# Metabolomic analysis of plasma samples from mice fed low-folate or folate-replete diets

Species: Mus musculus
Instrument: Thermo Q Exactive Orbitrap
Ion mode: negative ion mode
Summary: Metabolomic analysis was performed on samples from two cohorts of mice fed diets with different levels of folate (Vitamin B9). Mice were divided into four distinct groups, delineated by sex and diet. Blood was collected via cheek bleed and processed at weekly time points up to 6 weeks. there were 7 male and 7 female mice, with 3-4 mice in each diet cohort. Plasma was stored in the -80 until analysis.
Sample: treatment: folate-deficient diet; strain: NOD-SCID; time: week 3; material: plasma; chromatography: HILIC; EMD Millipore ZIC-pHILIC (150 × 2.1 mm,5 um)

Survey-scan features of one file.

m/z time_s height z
114.024 344 3.4e5 -
133.032 344 1.5e5 -
237.006 344 1.0e5 -
238.128 344 9.7e4 -
130.126 344 8.4e4 -
89.015 346 3.9e5 -
114.936 346 3.7e5 -
289.986 346 3.2e5 -
192.002 346 2.4e5 -
130.083 346 2.1e5 -
89.035 346 2.0e5 -
206.047 346 1.7e5 -
301.057 346 1.1e5 -
168.082 346 1.0e5 -
257.925 346 9.5e4 -
89.016 347 4.9e5 -
205.833 347 2.8e5 -
925.716 347 1.3e5 -
130.048 347 9.8e4 -
143.108 348 4.8e5 -
365.968 348 1.5e5 -
226.969 348 1.5e5 -
172.018 348 1.4e5 -
248.973 348 1.2e5 -
300.113 348 1.2e5 -
220.147 348 1.2e5 -
222.016 348 1.2e5 -
284.268 348 7.0e4 -
151.040 349 3.4e5 -
71.014 349 3.0e5 -
168.051 349 2.1e5 -
122.968 349 1.1e5 -
185.155 349 5.9e4 -
169.124 349 5.6e4 -
242.101 350 1.6e5 -
179.956 350 8.7e4 -
282.252 350 8.7e4 -
117.056 350 8.0e4 -
89.005 351 4.7e5 -
89.031 351 2.6e5 -
200.062 351 1.5e5 -
262.990 351 9.8e4 -
866.562 351 9.1e4 -
162.960 351 7.7e4 -
89.007 352 1.7e5 -
177.957 352 1.6e5 -
223.039 352 1.1e5 -
169.088 352 6.6e4 -
105.936 354 3.0e5 -
298.990 354 2.6e5 -
203.835 354 2.2e5 -
187.072 354 7.5e4 -
158.127 354 6.4e4 -
152.044 354 4.9e4 -
157.087 355 1.1e5 -
763.566 355 9.2e4 -
79.957 355 8.1e4 -
144.111 355 7.6e4 -
154.088 355 7.4e4 -
121.030 356 3.8e5 -
100.986 356 1.0e5 -
184.098 356 5.7e4 -
202.109 356 5.4e4 -
243.018 357 2.1e5 -
248.060 357 1.1e5 -
200.105 357 9.3e4 -
220.937 357 7.0e4 -
270.102 357 6.5e4 -
296.764 357 5.5e4 -
73.030 358 2.7e5 -
128.036 359 4.0e5 -
273.077 359 1.1e5 -
215.065 359 9.2e4 -
247.064 359 8.3e4 -
251.032 359 5.3e4 -
320.896 359 4.5e4 -
159.887 361 7.3e4 -
444.200 361 6.3e4 -
146.966 362 3.2e5 -
170.119 362 4.8e4 -
161.885 362 4.6e4 -
314.931 362 3.9e4 -
313.932 363 1.8e5 -
352.052 363 6.3e4 -
150.921 363 5.7e4 -
91.022 365 4.9e5 -
235.954 365 2.3e5 -
89.028 365 1.9e5 -
130.128 365 6.3e4 -
116.072 366 3.1e5 -
330.070 366 1.0e5 -
130.094 366 6.6e4 -
235.040 366 5.9e4 -
260.918 366 4.5e4 -
130.092 368 1.1e5 -
304.053 369 2.5e5 -
125.900 369 2.3e5 -
196.867 369 2.1e5 -
130.093 369 1.2e5 -
334.028 369 1.1e5 -
872.605 369 7.4e4 -
329.049 369 6.1e4 -
130.048 369 5.7e4 -
311.070 369 5.1e4 -
305.030 369 5.0e4 -
343.064 369 5.0e4 -
456.117 369 4.8e4 -
134.973 369 4.1e4 -
194.869 370 2.9e5 -
136.101 370 1.6e5 -
130.083 370 1.5e5 -
116.035 370 1.4e5 -
130.084 370 1.3e5 -
406.135 370 1.2e5 -
154.063 370 1.1e5 -
122.073 370 1.0e5 -
166.062 370 9.0e4 -
130.081 370 8.0e4 -
238.128 370 7.1e4 -
267.059 370 4.8e4 -
130.050 370 4.8e4 -
384.153 370 4.5e4 -
351.057 370 3.9e4 -
289.056 371 3.4e5 1
178.073 371 1.4e5 -
169.018 371 1.3e5 -
268.071 371 9.9e4 -
181.037 371 9.4e4 -
557.138 371 7.4e4 -
239.060 371 6.1e4 -
157.013 371 5.6e4 -
340.028 371 4.2e4 -
342.136 371 3.9e4 -
116.072 372 4.2e5 1
173.010 372 1.8e5 -
478.162 372 1.5e5 1
159.030 372 4.5e4 -
183.103 372 4.5e4 -
180.034 372 4.1e4 -
535.155 373 9.3e4 -
269.104 373 4.3e4 -
449.025 375 2.1e5 -
543.140 375 5.8e4 -
221.155 375 5.4e4 -
225.088 375 4.5e4 -
241.218 375 4.1e4 -
230.115 376 1.3e5 -
151.007 376 6.4e4 -
331.030 376 4.1e4 -
161.046 377 2.1e5 -
527.002 377 5.1e4 -
206.972 377 4.5e4 -
345.013 377 4.2e4 -
324.006 377 4.0e4 -
395.103 377 3.9e4 -
396.117 378 1.5e5 -
125.900 378 1.3e5 -
217.053 378 6.5e4 -
299.069 378 6.3e4 -
365.092 378 5.0e4 -
74.025 378 4.6e4 -
236.060 378 4.5e4 -
493.146 379 2.0e5 1
289.141 379 1.9e5 -
320.162 379 1.6e5 1
197.077 379 1.3e5 -
418.099 379 8.3e4 -
448.029 379 5.3e4 -
215.838 381 2.2e5 -
217.083 381 1.8e5 -
205.089 381 1.7e5 -
303.000 381 1.3e5 -
300.987 381 1.2e5 -
217.836 381 1.1e5 -
303.998 381 1.0e5 -
360.124 381 8.7e4 -
127.997 381 6.0e4 -
297.769 381 4.6e4 -
295.771 381 4.5e4 -
131.010 381 4.4e4 -
425.113 381 4.3e4 -
282.110 381 4.2e4 -
243.135 381 4.0e4 -
450.027 381 3.9e4 -
247.064 381 3.9e4 -
126.905 382 3.7e5 -
218.046 382 3.0e5 -
224.804 382 1.9e5 -
379.979 382 1.9e5 1
128.031 382 1.5e5 -
226.802 382 1.5e5 -
223.009 382 1.0e5 -
128.072 382 6.3e4 -
211.098 382 6.1e4 -
376.090 382 5.8e4 -
216.969 382 5.4e4 -
205.160 382 4.8e4 -
299.990 382 4.5e4 -
263.140 382 4.2e4 -
296.115 382 4.0e4 -
